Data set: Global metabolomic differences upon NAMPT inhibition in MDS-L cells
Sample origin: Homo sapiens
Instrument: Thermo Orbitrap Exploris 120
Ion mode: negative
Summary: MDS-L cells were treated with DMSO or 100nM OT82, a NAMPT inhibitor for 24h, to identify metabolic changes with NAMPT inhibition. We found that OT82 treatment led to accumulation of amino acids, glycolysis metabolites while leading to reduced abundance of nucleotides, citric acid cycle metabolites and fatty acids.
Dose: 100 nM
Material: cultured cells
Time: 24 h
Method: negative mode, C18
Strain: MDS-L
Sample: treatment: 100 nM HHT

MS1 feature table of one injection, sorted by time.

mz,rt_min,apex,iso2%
317.161,3.75,6.7e4,-
127.077,3.75,6.5e4,-
299.114,3.75,6.2e4,-
347.171,3.75,5.9e4,-
233.067,3.75,5.8e4,-
412.299,3.75,5.8e4,-
104.954,3.75,5.6e4,-
196.028,3.75,5.3e4,-
245.139,3.75,5.2e4,-
403.197,3.75,5.1e4,-
213.113,3.75,4.6e4,-
373.187,3.75,4.3e4,-
197.082,3.75,4.1e4,-
387.166,3.75,4.0e4,-
142.925,3.75,3.8e4,-
313.166,3.75,3.7e4,-
327.145,3.75,3.5e4,-
343.177,3.75,3.4e4,-
834.529,3.76,3.1e5,-
201.077,3.76,2.9e5,-
227.961,3.76,2.8e5,-
137.036,3.76,2.1e5,-
138.971,3.76,1.9e5,-
168.034,3.76,1.8e5,-
229.072,3.76,1.7e5,-
301.129,3.76,1.4e5,-
271.119,3.76,1.3e5,-
196.023,3.76,1.2e5,-
341.109,3.76,1.2e5,-
170.046,3.76,1.2e5,-
387.114,3.76,1.2e5,-
345.155,3.76,9.7e4,-
459.045,3.76,9.3e4,-
470.152,3.76,8.5e4,-
199.851,3.76,8.0e4,-
786.529,3.76,7.6e4,-
154.947,3.76,7.4e4,-
401.130,3.76,7.3e4,-
433.335,3.76,6.7e4,-
299.150,3.76,5.9e4,-
361.150,3.76,5.1e4,-
122.024,3.76,4.6e4,-
269.103,3.76,4.6e4,-
277.129,3.76,4.4e4,-
183.103,3.76,4.2e4,-
760.513,3.76,1.8e5,-
161.936,3.76,1.4e5,-
790.539,3.76,1.2e5,67
734.498,3.76,9.7e4,-
740.524,3.76,8.5e4,-
171.832,3.76,8.3e4,-
833.516,3.76,8.3e4,-
377.086,3.76,8.2e4,-
287.150,3.76,6.1e4,-
202.929,3.76,5.5e4,-
429.213,3.76,5.4e4,-
157.872,3.76,5.1e4,-
742.538,3.76,4.5e4,-
98.939,3.76,4.3e4,-
130.051,3.76,4.3e4,-
774.544,3.76,4.2e4,-
500.278,3.77,3.5e5,-
422.328,3.77,2.3e5,-
167.837,3.77,2.2e5,-
169.834,3.77,1.9e5,-
238.913,3.77,1.4e5,-
153.869,3.77,1.4e5,-
217.108,3.77,1.2e5,-
179.056,3.77,8.3e4,-
260.971,3.77,8.0e4,-
767.543,3.77,6.5e4,-
211.098,3.77,5.5e4,-
286.987,3.77,4.4e4,-
751.548,3.77,4.3e4,-
173.082,3.77,3.6e5,-
748.529,3.77,9.9e4,-
840.576,3.77,9.0e4,-
826.560,3.77,5.8e4,-
301.166,3.77,5.0e4,-
800.544,3.77,3.9e4,-
187.098,3.78,3.6e5,-
868.607,3.78,2.1e5,19
854.592,3.78,1.8e5,-
828.576,3.78,1.4e5,-
832.511,3.78,1.2e5,-
714.508,3.78,8.6e4,-
722.513,3.78,6.1e4,-
167.033,3.78,5.7e4,-
814.561,3.78,5.3e4,-
804.612,3.78,4.9e4,-
782.497,3.78,4.7e4,-
850.560,3.78,4.5e4,-
802.561,3.78,3.9e5,24
842.592,3.78,1.6e5,-
75.009,3.78,1.3e5,-
155.874,3.78,1.3e5,-
208.935,3.78,1.1e5,-
761.582,3.78,1.1e5,-
790.560,3.78,9.6e4,-
778.560,3.78,7.5e4,-
